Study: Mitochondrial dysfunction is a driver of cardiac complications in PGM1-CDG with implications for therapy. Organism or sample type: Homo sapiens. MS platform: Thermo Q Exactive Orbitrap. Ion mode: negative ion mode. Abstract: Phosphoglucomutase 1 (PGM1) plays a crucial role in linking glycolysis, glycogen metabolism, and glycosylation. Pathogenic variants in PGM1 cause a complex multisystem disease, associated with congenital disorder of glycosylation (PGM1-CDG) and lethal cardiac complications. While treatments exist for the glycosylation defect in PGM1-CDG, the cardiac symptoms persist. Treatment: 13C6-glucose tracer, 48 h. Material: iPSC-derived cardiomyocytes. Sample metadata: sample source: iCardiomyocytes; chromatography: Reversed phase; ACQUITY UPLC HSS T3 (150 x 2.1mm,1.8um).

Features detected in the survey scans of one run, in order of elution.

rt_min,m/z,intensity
13.96,212.075,1.2e7
13.96,174.036,1.4e6
13.97,115.921,1.5e7
13.98,119.035,4.8e6
13.98,232.939,1.6e6
13.98,246.955,7.5e5
13.99,116.929,1.1e7
13.99,130.051,1.0e7
13.99,148.033,2.6e6
13.99,133.017,9.9e5
13.99,574.079,5.1e5
14.00,212.075,1.1e7
14.00,71.014,5.1e5
14.01,572.072,2.2e6
14.01,568.059,8.0e5
14.02,129.019,6.4e6
14.02,565.049,6.8e6
14.02,273.966,5.8e6
14.02,570.065,5.8e6
14.02,132.058,5.6e6
14.02,133.061,2.9e6
14.02,576.085,2.1e6
14.02,277.979,9.6e5
14.02,196.023,7.6e5
14.02,575.082,5.8e5
14.02,117.030,5.5e5
14.02,115.023,4.8e5
14.03,130.051,1.3e7
14.03,571.069,4.2e6
14.03,131.054,3.8e6
14.03,114.020,2.8e6
14.03,573.075,1.4e6
14.03,112.040,1.1e6
14.03,175.038,1.1e6
14.03,135.068,6.4e5
14.03,257.047,5.6e5
14.03,114.047,5.4e5
14.04,275.972,2.8e6
14.04,88.040,1.5e6
14.04,90.047,6.8e5
14.04,578.092,6.7e5
14.04,89.044,5.3e5
14.04,274.966,4.8e5
14.05,276.976,1.4e6
14.05,134.064,1.2e6
14.05,569.062,7.9e5
14.05,116.026,7.4e5
14.05,158.037,5.5e5
14.06,256.044,1.9e6
14.06,156.030,1.1e6
14.06,258.050,9.9e5
14.06,177.047,5.9e5
14.06,175.040,4.9e5
14.07,259.054,6.0e5
14.09,141.017,1.4e7
14.09,174.044,9.7e5
14.10,617.112,1.4e6
14.11,116.929,1.1e7
14.11,190.063,2.4e6
14.11,176.052,8.6e5
14.11,193.073,8.4e5
14.12,191.067,1.6e6
14.12,614.101,1.0e6
14.13,606.075,2.6e6
14.13,612.095,2.5e6
14.13,192.070,1.4e6
14.13,189.060,1.2e6
14.13,619.118,8.3e5
14.13,618.115,6.0e5
14.14,611.091,2.2e6
14.15,212.075,1.2e7
14.16,176.052,6.1e5
14.17,188.056,6.0e6
14.18,116.929,1.2e7
14.18,275.972,1.4e6
14.20,101.024,1.3e7
14.20,119.035,6.1e6
14.21,141.017,1.6e7
14.21,188.056,6.1e6
14.22,116.929,1.3e7
14.23,141.017,1.7e7
14.23,176.039,5.2e5
14.24,197.043,3.0e6
14.26,115.042,5.6e5
14.27,148.024,2.3e6
14.27,149.009,1.1e6
14.28,147.021,3.9e6
14.28,149.028,1.7e6
14.28,254.103,8.1e5
14.28,103.031,5.4e5
14.29,283.043,6.1e5
14.30,150.031,9.6e5
14.30,202.072,5.0e5
14.32,116.929,1.3e7
14.34,166.996,6.5e6
14.34,244.939,4.2e6
14.34,200.950,1.6e6
14.34,227.017,9.0e5
14.34,248.999,6.9e5
14.34,221.077,6.0e5
14.34,223.084,6.0e5
14.35,313.017,9.4e5
14.38,118.999,1.3e6
14.41,116.929,1.6e7
14.41,172.958,1.6e6
14.41,189.077,6.2e5
14.41,130.087,5.1e5
14.42,136.077,6.2e5
14.44,129.056,2.4e6
14.47,96.960,8.7e6
14.49,133.014,1.7e7
14.49,243.051,6.9e5
14.49,96.960,1.5e7
14.49,130.944,9.5e6
14.50,118.014,6.5e5
14.50,264.963,5.9e5
14.51,116.929,1.6e7
14.52,168.981,1.3e6
14.53,116.007,7.3e5
14.54,341.017,6.8e5
14.55,159.030,2.6e6
14.55,173.009,1.0e6
14.58,187.061,5.0e5
14.61,71.014,4.8e5
14.63,230.869,4.9e5
14.64,145.051,2.4e6
14.64,200.859,7.2e5
14.64,201.077,6.8e5
14.64,134.895,5.0e5
14.68,171.066,1.3e6
14.70,147.020,6.2e5
14.70,332.189,6.1e5
14.71,116.929,1.7e7
14.71,216.909,4.4e6
14.71,196.923,2.2e6
14.71,131.071,1.5e6
14.71,178.963,1.3e6
14.71,174.937,8.0e5
14.71,200.945,5.5e5
14.71,300.075,5.5e5
14.72,259.839,3.9e6
14.72,336.858,5.2e5
14.75,97.960,8.8e5
14.75,118.942,7.4e5
14.75,179.883,5.8e5
14.76,116.929,1.5e7
14.76,147.020,7.4e5
14.77,196.885,3.4e6
14.77,314.876,6.5e5
14.79,141.056,1.5e6
14.80,160.044,7.6e5
14.80,158.893,5.4e5
14.82,147.020,6.1e5
14.84,187.996,5.5e5
14.85,282.953,4.8e5
14.86,116.983,1.7e6
14.86,184.986,1.3e6
14.87,130.944,9.5e6
14.87,88.988,6.3e6
14.87,153.056,5.1e6
14.87,205.035,2.9e6
14.87,109.066,6.4e5
14.89,113.061,1.3e6
14.90,269.968,5.4e5
14.91,96.959,1.1e6
14.91,215.184,6.9e5
14.93,172.001,1.6e6
14.93,302.033,5.6e5
14.94,214.181,4.9e6
14.94,284.111,5.7e5
14.95,130.944,9.8e6
14.95,156.067,1.1e6
14.96,116.929,1.6e7
14.96,159.066,1.2e6
14.98,116.929,1.6e7
15.02,156.075,7.1e5
15.03,133.014,9.9e6
15.03,147.030,3.2e6
15.03,260.150,5.7e5
15.06,280.158,1.9e6
15.07,200.129,1.4e6
15.07,169.012,7.9e5
15.08,155.071,7.7e6
15.08,173.082,6.5e6
15.08,111.082,4.3e6
15.08,113.022,1.6e6
15.08,129.092,8.7e5
15.10,99.006,7.2e5
15.11,96.970,3.4e6
15.11,177.041,6.3e5
15.11,186.974,5.4e5
15.14,185.009,3.2e6
15.16,130.944,1.2e7
15.16,145.087,8.0e6
15.16,97.030,4.9e5
15.21,119.035,4.6e6
15.22,116.929,1.7e7
15.22,127.077,4.8e6
15.22,172.958,2.1e6
15.22,108.996,1.2e6
15.22,178.973,5.8e5
15.23,145.087,1.3e7
15.23,130.944,1.1e7
15.23,223.020,1.6e6
15.23,181.010,5.3e5
15.28,175.098,7.7e6
15.28,227.090,5.1e5
15.29,145.087,1.6e7
15.29,161.082,7.7e5
15.35,119.035,3.9e6
15.39,130.944,1.2e7
15.39,145.087,1.1e7
15.39,87.009,6.2e6
15.41,143.035,7.4e6
15.41,352.158,7.2e5
15.45,119.035,4.2e6
15.46,143.035,1.2e7
15.46,208.134,2.7e6
15.46,147.030,2.2e6
15.47,116.929,1.7e7
15.51,175.016,4.9e5
15.52,145.087,1.6e7
15.55,145.087,1.6e7
15.55,130.944,1.0e7
15.55,173.009,5.0e6
15.56,175.016,7.6e5
15.59,173.009,6.4e6
15.59,119.035,5.0e6
15.59,147.030,2.0e6
15.59,176.019,4.8e5
15.60,155.071,4.9e6
15.62,116.929,1.7e7
15.62,129.019,2.4e6
15.64,200.093,3.6e6
15.65,85.030,7.6e5
15.66,143.035,1.3e7
15.67,99.045,3.2e6
15.67,193.026,9.9e5
15.69,130.944,1.1e7
15.69,186.114,1.3e6
15.69,259.202,4.9e5
15.71,143.035,1.2e7
15.72,210.150,7.0e5
15.75,426.022,4.1e6
15.75,431.039,3.7e6
15.75,195.033,1.6e6
15.77,196.036,1.5e6
15.77,338.988,7.2e5
15.78,195.033,2.3e6
15.80,194.030,3.7e6
15.82,130.944,1.1e7
15.82,155.071,6.7e6
15.88,194.030,9.4e6
15.88,119.035,4.3e6
15.91,194.030,1.2e7
15.91,130.944,1.2e7
15.91,195.033,1.0e7
15.91,196.036,7.0e6
15.91,119.035,4.4e6
15.91,132.924,3.4e6
15.91,116.921,3.4e6
15.91,170.119,2.5e6
15.91,197.040,1.9e6
15.91,114.019,5.6e5
15.92,112.012,7.2e5
15.95,195.033,9.9e6
15.95,111.009,2.2e6
15.95,113.016,7.9e5
15.95,286.238,5.6e5
15.96,192.023,9.1e6
15.96,121.030,8.2e6
15.96,268.119,7.4e6
16.00,121.030,1.1e7
16.00,175.061,1.0e7
16.02,141.017,1.7e7
16.02,116.929,1.6e7
16.02,130.944,1.1e7
16.03,119.035,4.3e6
16.06,121.030,1.1e7
16.09,175.061,1.6e7
16.09,130.944,1.2e7
16.09,119.035,4.8e6
16.09,115.040,4.6e6
16.09,122.033,9.5e5
16.14,119.035,4.1e6
16.22,141.017,1.6e7
16.22,121.030,6.5e6
16.23,133.014,6.1e6
16.23,155.002,4.0e6
16.24,100.934,5.5e6
16.24,119.035,5.1e6
16.29,116.921,3.6e6
16.29,172.098,3.4e6
16.32,141.017,1.5e7
16.32,115.922,8.6e5
16.32,116.930,5.4e5
16.34,130.944,1.3e7
16.34,131.071,1.8e6
16.41,100.934,5.8e6
16.41,195.033,1.2e6
16.44,119.035,4.6e6
16.45,99.082,5.9e5
16.47,100.934,6.2e6
16.48,159.103,1.1e7
16.48,198.114,1.7e6
16.51,159.103,1.3e7
16.52,119.035,4.5e6
16.55,119.035,4.8e6
16.55,132.924,3.8e6
16.55,270.134,1.8e6
16.64,100.934,5.9e6
16.66,157.087,8.4e6
16.69,141.017,1.2e7
16.69,100.934,6.2e6
16.70,212.075,1.4e7
16.70,157.087,9.9e6
16.70,155.072,9.5e6
16.70,187.098,4.2e6
16.70,132.924,3.7e6
16.70,352.158,9.6e5
16.70,214.145,6.6e5
16.70,180.103,5.9e5
16.75,100.934,6.1e6
16.77,369.275,5.3e5
16.81,100.934,6.1e6
16.82,130.944,1.5e7
16.82,119.035,5.0e6
16.82,132.924,4.4e6
16.82,116.921,4.0e6
16.82,99.926,2.4e6
16.82,159.030,1.8e6
16.83,288.181,2.0e6
16.93,155.072,1.2e7
16.95,205.035,1.2e6
16.96,155.072,1.2e7
16.96,111.082,3.0e6
16.96,241.106,8.3e5
16.96,224.129,7.4e5
16.97,192.067,4.1e6
16.99,141.017,1.2e7
17.01,129.056,5.4e6
17.09,130.944,1.3e7
17.09,129.056,1.2e7
17.09,157.087,4.8e6
17.11,156.103,4.0e6
17.17,119.035,4.6e6
17.17,132.924,3.6e6
17.17,168.103,7.2e5
17.19,87.045,1.6e7
17.19,116.929,1.5e7
17.21,145.087,7.5e6
17.23,258.134,6.0e5
17.28,141.017,1.1e7
17.28,119.035,4.6e6
17.29,145.087,1.0e7
17.29,116.921,3.6e6
17.31,187.098,4.0e6
17.31,203.002,5.0e5
17.32,143.108,2.9e6
17.34,87.045,1.7e7
17.34,159.103,1.5e7
17.34,145.087,9.0e6
17.35,100.934,6.2e6
17.35,132.924,3.4e6
17.39,145.087,9.4e6
17.44,119.035,5.1e6
17.46,141.017,1.1e7
17.46,100.934,6.1e6
17.49,87.045,1.7e7
17.49,132.924,3.4e6
17.52,145.087,1.4e7
17.59,144.067,2.9e6
17.60,141.017,9.5e6
17.60,289.067,1.4e6
17.63,165.019,1.9e6
17.64,286.129,1.4e6
17.65,87.045,1.6e7
17.66,119.035,4.8e6
17.66,132.924,3.6e6
17.67,141.017,9.1e6
17.67,133.014,4.9e6
17.67,116.921,3.3e6
17.68,87.045,1.7e7
17.70,325.065,9.1e5
17.70,481.977,8.0e5
17.70,192.023,6.2e5
17.70,195.033,5.7e5
17.70,289.086,5.2e5
17.71,306.093,4.3e6
17.71,308.100,2.9e6
17.71,309.103,1.6e6
17.71,285.072,1.3e6
17.71,521.984,7.0e5
17.71,327.071,6.6e5
17.71,194.030,5.9e5
17.72,303.083,9.2e6
17.72,307.096,4.4e6
17.72,405.015,1.1e6
17.72,193.026,1.0e6
17.72,115.922,5.4e5
